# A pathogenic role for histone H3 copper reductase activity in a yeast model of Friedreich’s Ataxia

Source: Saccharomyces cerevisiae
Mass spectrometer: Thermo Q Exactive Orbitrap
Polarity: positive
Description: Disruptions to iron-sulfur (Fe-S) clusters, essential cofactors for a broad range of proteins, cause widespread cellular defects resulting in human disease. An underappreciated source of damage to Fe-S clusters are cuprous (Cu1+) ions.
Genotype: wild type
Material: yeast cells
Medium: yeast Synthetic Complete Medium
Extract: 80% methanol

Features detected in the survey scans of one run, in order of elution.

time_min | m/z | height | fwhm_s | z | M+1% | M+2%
3.42 | 273.2063 | 5.8e5 | 50 | 2 | 30 | -
3.42 | 190.1420 | 3.5e5 | 15 | - | - | -
3.42 | 364.2071 | 3.4e5 | 21 | - | - | -
3.42 | 279.1334 | 3.3e5 | 24 | - | - | -
3.42 | 190.1741 | 3.2e5 | 18 | - | - | -
3.42 | 360.2122 | 3.1e5 | 58 | - | - | -
3.42 | 457.2035 | 3.0e5 | 27 | - | - | -
3.42 | 520.1891 | 3.0e5 | 21 | - | - | -
3.42 | 221.0955 | 2.5e5 | 26 | - | - | -
3.42 | 228.0628 | 2.2e5 | 18 | - | - | -
3.42 | 435.2439 | 1.8e5 | 24 | - | - | -
3.42 | 399.2231 | 1.7e5 | 21 | - | - | -
3.42 | 250.0507 | 1.6e5 | 24 | - | - | -
3.42 | 248.1601 | 1.6e5 | 47 | - | - | -
3.42 | 84.0813 | 1.4e5 | 41 | - | - | -
3.42 | 403.2183 | 1.4e5 | 32 | - | - | -
3.42 | 365.1912 | 1.3e5 | 58 | - | - | -
3.42 | 479.2706 | 1.3e5 | 26 | - | - | -
3.42 | 312.1525 | 1.3e5 | 29 | - | - | -
3.42 | 501.2574 | 1.1e5 | 26 | - | - | -
3.42 | 267.9876 | 1.0e5 | 21 | - | - | -
3.42 | 356.1556 | 1.0e5 | 18 | - | - | -
3.42 | 86.0963 | 8.7e4 | 18 | - | - | -
3.42 | 407.2494 | 8.0e4 | 27 | - | - | -
3.42 | 446.2115 | 6.7e4 | 12 | - | - | -
3.42 | 306.1112 | 6.6e4 | 21 | - | - | -
3.42 | 314.1036 | 5.1e4 | 32 | - | - | -
3.47 | 404.2384 | 6.9e5 | 24 | 1 | 21 | -
3.47 | 430.2206 | 6.5e5 | 27 | 1 | 11 | -
3.47 | 447.2076 | 5.6e5 | 18 | - | - | -
3.47 | 190.0935 | 3.1e5 | 44 | - | - | -
3.47 | 190.0884 | 2.9e5 | 41 | - | - | -
3.47 | 268.0884 | 2.0e5 | 27 | - | - | -
3.47 | 332.3143 | 1.9e5 | 32 | 1 | 26 | -
3.47 | 272.1983 | 1.8e5 | 52 | - | - | -
3.47 | 510.1938 | 1.7e5 | 21 | - | - | -
3.47 | 241.1167 | 1.6e5 | 35 | - | - | -
3.47 | 423.2343 | 1.3e5 | 27 | - | - | -
3.47 | 412.2071 | 1.2e5 | 21 | - | - | -
3.47 | 254.0897 | 1.0e5 | 24 | - | - | -
3.47 | 268.2220 | 1.0e5 | 24 | - | - | -
3.47 | 156.0764 | 7.9e4 | 18 | - | - | -
3.47 | 193.0722 | 7.4e4 | 26 | - | - | -
3.47 | 498.2295 | 7.1e4 | 12 | - | - | -
3.47 | 112.0758 | 6.9e4 | 29 | - | - | -
3.51 | 150.1123 | 9.9e5 | 15 | - | - | -
3.51 | 479.1912 | 9.4e5 | 35 | 1 | 20 | -
3.51 | 280.1288 | 7.0e5 | 35 | 1 | 15 | -
3.51 | 269.1006 | 4.9e5 | 32 | - | - | -
3.51 | 263.1598 | 3.8e5 | 12 | - | - | -
3.51 | 241.1289 | 3.5e5 | 35 | - | - | -
3.51 | 320.1809 | 3.2e5 | 32 | - | - | -
3.51 | 197.0921 | 3.0e5 | 38 | - | - | -
3.51 | 251.1056 | 2.9e5 | 32 | - | - | -
3.51 | 512.2455 | 2.1e5 | 35 | - | - | -
3.51 | 282.1418 | 2.0e5 | 32 | - | - | -
3.51 | 268.0570 | 1.7e5 | 30 | - | - | -
3.51 | 215.1274 | 1.5e5 | 18 | - | - | -
3.51 | 280.0898 | 1.2e5 | 26 | - | - | -
3.51 | 259.1288 | 1.1e5 | 21 | - | - | -
3.51 | 526.2613 | 1.0e5 | 18 | - | - | -
3.51 | 317.1897 | 9.9e4 | 41 | - | - | -
3.51 | 274.0891 | 8.6e4 | 35 | - | - | -
3.51 | 164.0373 | 7.2e4 | 26 | - | - | -
3.51 | 256.1652 | 6.5e4 | 35 | - | - | -
3.51 | 285.0900 | 5.1e4 | 12 | - | - | -
3.56 | 294.1442 | 6.8e5 | 56 | 1 | 15 | -
3.56 | 438.2441 | 2.6e5 | 35 | - | - | -
3.56 | 262.2009 | 2.5e5 | 12 | - | - | -
3.56 | 471.2464 | 2.1e5 | 27 | - | - | -
3.56 | 215.1496 | 1.7e5 | 14 | - | - | -
3.56 | 525.2045 | 1.6e5 | 18 | - | - | -
3.56 | 345.1440 | 1.5e5 | 23 | - | - | -
3.56 | 225.1287 | 1.4e5 | 35 | - | - | -
3.56 | 215.1476 | 1.4e5 | 12 | - | - | -
3.56 | 374.2280 | 1.3e5 | 32 | - | - | -
3.56 | 414.2339 | 1.2e5 | 46 | - | - | -
3.56 | 246.1338 | 1.1e5 | 58 | - | - | -
3.56 | 169.0968 | 1.1e5 | 79 | - | - | -
3.56 | 464.2707 | 1.0e5 | 38 | - | - | -
3.56 | 207.1590 | 9.4e4 | 106 | - | - | -
3.56 | 215.0552 | 8.8e4 | 18 | - | - | -
3.56 | 426.2256 | 8.8e4 | 30 | - | - | -
3.56 | 256.1290 | 8.6e4 | 27 | - | - | -
3.56 | 361.2073 | 8.5e4 | 41 | - | - | -
3.56 | 339.1634 | 7.6e4 | 32 | - | - | -
3.56 | 129.0658 | 6.5e4 | 23 | - | - | -
3.61 | 515.2088 | 7.5e5 | 23 | 1 | 23 | -
3.61 | 326.1816 | 7.2e5 | 70 | 1 | 18 | -
3.61 | 194.1021 | 4.9e5 | 23 | - | - | -
3.61 | 262.1183 | 4.1e5 | 20 | - | - | -
3.61 | 226.0821 | 3.2e5 | 41 | - | - | -
3.61 | 325.1614 | 3.0e5 | 12 | - | - | -
3.61 | 224.0913 | 3.0e5 | 38 | - | - | -
3.61 | 259.1906 | 2.4e5 | 29 | 2 | 32 | -
3.61 | 220.1283 | 2.2e5 | 55 | - | - | -
3.61 | 469.1952 | 1.7e5 | 32 | - | - | -
3.61 | 216.1363 | 1.6e5 | 23 | - | - | -
3.61 | 243.1335 | 1.2e5 | 23 | - | - | -
3.61 | 217.0821 | 1.2e5 | 47 | - | - | -
3.61 | 406.2189 | 1.2e5 | 38 | - | - | -
3.61 | 268.1486 | 1.2e5 | 21 | - | - | -
3.61 | 222.0430 | 1.1e5 | 15 | - | - | -
3.61 | 331.1395 | 1.1e5 | 56 | - | - | -
3.61 | 242.1500 | 1.0e5 | 17 | - | - | -
3.61 | 188.1392 | 9.3e4 | 12 | - | - | -
3.61 | 517.2604 | 8.7e4 | 12 | - | - | -
3.61 | 255.0976 | 8.4e4 | 26 | - | - | -
3.61 | 476.2346 | 8.3e4 | 15 | - | - | -
3.61 | 427.2293 | 7.5e4 | 12 | - | - | -
3.61 | 328.1509 | 7.3e4 | 26 | - | - | -
3.61 | 203.6135 | 7.0e4 | 20 | - | - | -
3.61 | 468.2004 | 6.4e4 | 23 | - | - | -
3.66 | 172.0967 | 1.3e6 | 44 | 1 | 8 | -
3.66 | 223.0168 | 8.4e5 | 17 | - | - | -
3.66 | 111.0555 | 3.7e5 | 75 | - | - | -
3.66 | 173.1284 | 3.4e5 | 41 | - | - | -
3.66 | 205.0066 | 2.7e5 | 17 | - | - | -
3.66 | 266.1985 | 2.5e5 | 32 | 2 | 35 | -
3.66 | 221.0587 | 1.6e5 | 32 | - | - | -
3.66 | 167.0926 | 1.5e5 | 11 | - | - | -
3.66 | 388.1468 | 1.4e5 | 11 | - | - | -
3.66 | 100.0760 | 1.4e5 | 41 | - | - | -
3.66 | 218.1022 | 1.4e5 | 46 | - | - | -
3.66 | 514.2140 | 1.1e5 | 14 | - | - | -
3.66 | 360.1658 | 1.1e5 | 53 | - | - | -
3.66 | 434.2482 | 8.8e4 | 17 | - | - | -
3.66 | 446.2241 | 8.5e4 | 20 | - | - | -
3.66 | 187.1265 | 8.5e4 | 143 | - | - | -
3.66 | 265.1908 | 8.0e4 | 23 | - | - | -
3.66 | 259.1049 | 7.4e4 | 17 | - | - | -
3.66 | 142.0861 | 7.2e4 | 41 | - | - | -
3.71 | 177.1021 | 9.5e5 | 14 | - | - | -
3.71 | 287.1168 | 8.5e5 | 26 | 1 | 13 | -
3.71 | 191.0482 | 4.3e5 | 35 | - | - | -
3.71 | 136.0192 | 4.3e5 | 20 | - | - | -
3.71 | 356.1920 | 4.2e5 | 58 | 1 | 13 | -
3.71 | 136.0436 | 4.2e5 | 11 | - | - | -
3.71 | 392.1672 | 2.0e5 | 14 | - | - | -
3.71 | 233.1130 | 1.9e5 | 67 | - | - | -
3.71 | 334.1600 | 1.8e5 | 44 | - | - | -
3.71 | 220.0308 | 1.8e5 | 38 | - | - | -
3.71 | 477.2186 | 1.6e5 | 20 | - | - | -
3.71 | 314.0913 | 1.4e5 | 26 | - | - | -
3.71 | 220.2060 | 1.3e5 | 32 | - | - | -
3.71 | 409.2182 | 1.3e5 | 43 | - | - | -
3.71 | 401.2864 | 1.2e5 | 46 | - | - | -
3.71 | 392.2027 | 1.1e5 | 49 | - | - | -
3.71 | 463.4126 | 1.1e5 | 29 | - | - | -
3.71 | 445.2283 | 8.7e4 | 29 | - | - | -
3.71 | 175.0535 | 8.3e4 | 17 | - | - | -
3.71 | 503.2449 | 7.9e4 | 14 | - | - | -
3.71 | 218.1387 | 5.8e4 | 20 | - | - | -
3.75 | 226.1183 | 1.3e6 | 41 | 1 | 10 | -
3.75 | 178.0531 | 7.0e5 | 41 | - | - | -
3.75 | 347.1489 | 6.3e5 | 20 | - | - | -
3.75 | 128.0706 | 5.8e5 | 67 | - | - | -
3.75 | 306.1442 | 5.0e5 | 29 | 1 | 19 | -
3.75 | 347.1918 | 4.6e5 | 64 | - | - | -
3.75 | 143.1178 | 4.0e5 | 32 | - | - | -
3.75 | 309.1301 | 2.5e5 | 20 | - | - | -
3.75 | 292.1286 | 2.5e5 | 26 | - | - | -
3.75 | 218.6802 | 2.1e5 | 14 | - | - | -
3.75 | 401.1135 | 2.1e5 | 43 | - | - | -
3.75 | 397.2188 | 1.8e5 | 43 | - | - | -
3.75 | 362.1915 | 1.8e5 | 29 | - | - | -
3.75 | 393.1615 | 1.6e5 | 11 | - | - | -
3.75 | 119.0353 | 1.5e5 | 20 | - | - | -
3.75 | 433.1683 | 1.3e5 | 11 | - | - | -
3.75 | 465.2546 | 1.3e5 | 41 | - | - | -
3.75 | 344.1632 | 1.0e5 | 29 | - | - | -
3.75 | 312.1816 | 1.0e5 | 66 | - | - | -
3.75 | 324.1772 | 9.6e4 | 17 | - | - | -
3.75 | 304.1318 | 8.3e4 | 23 | - | - | -
3.75 | 220.1320 | 8.1e4 | 20 | - | - | -
3.80 | 132.0655 | 1.0e6 | 41 | - | - | -
3.80 | 136.0560 | 6.1e5 | 14 | - | - | -
3.80 | 373.2803 | 5.8e5 | 20 | 1 | 26 | -
3.80 | 209.1032 | 5.6e5 | 32 | - | - | -
3.80 | 136.0800 | 4.4e5 | 17 | - | - | -
3.80 | 136.0661 | 3.8e5 | 20 | - | - | -
3.80 | 220.1550 | 2.4e5 | 26 | - | - | -
3.80 | 136.0546 | 2.2e5 | 20 | - | - | -
3.80 | 238.1671 | 2.0e5 | 20 | - | - | -
3.80 | 231.1123 | 2.0e5 | 20 | - | - | -
3.80 | 221.1153 | 1.8e5 | 35 | - | - | -
3.80 | 155.0814 | 1.8e5 | 23 | - | - | -
3.80 | 323.1807 | 1.4e5 | 41 | - | - | -
3.80 | 192.1036 | 1.3e5 | 20 | - | - | -
3.80 | 136.0702 | 1.3e5 | 14 | - | - | -
3.80 | 187.1440 | 1.3e5 | 14 | - | - | -
3.80 | 449.3968 | 1.2e5 | 43 | 2 | 48 | -
3.80 | 136.0752 | 1.2e5 | 23 | - | - | -
3.80 | 555.2147 | 8.6e4 | 11 | - | - | -
3.80 | 90.0553 | 8.0e4 | 23 | - | - | -
3.80 | 180.1362 | 7.7e4 | 17 | - | - | -
3.80 | 307.0951 | 7.6e4 | 11 | - | - | -
3.85 | 115.0868 | 1.0e6 | 11 | - | - | -
3.85 | 242.0995 | 8.6e5 | 50 | 1 | 13 | -
3.85 | 136.0450 | 4.0e5 | 20 | - | - | -
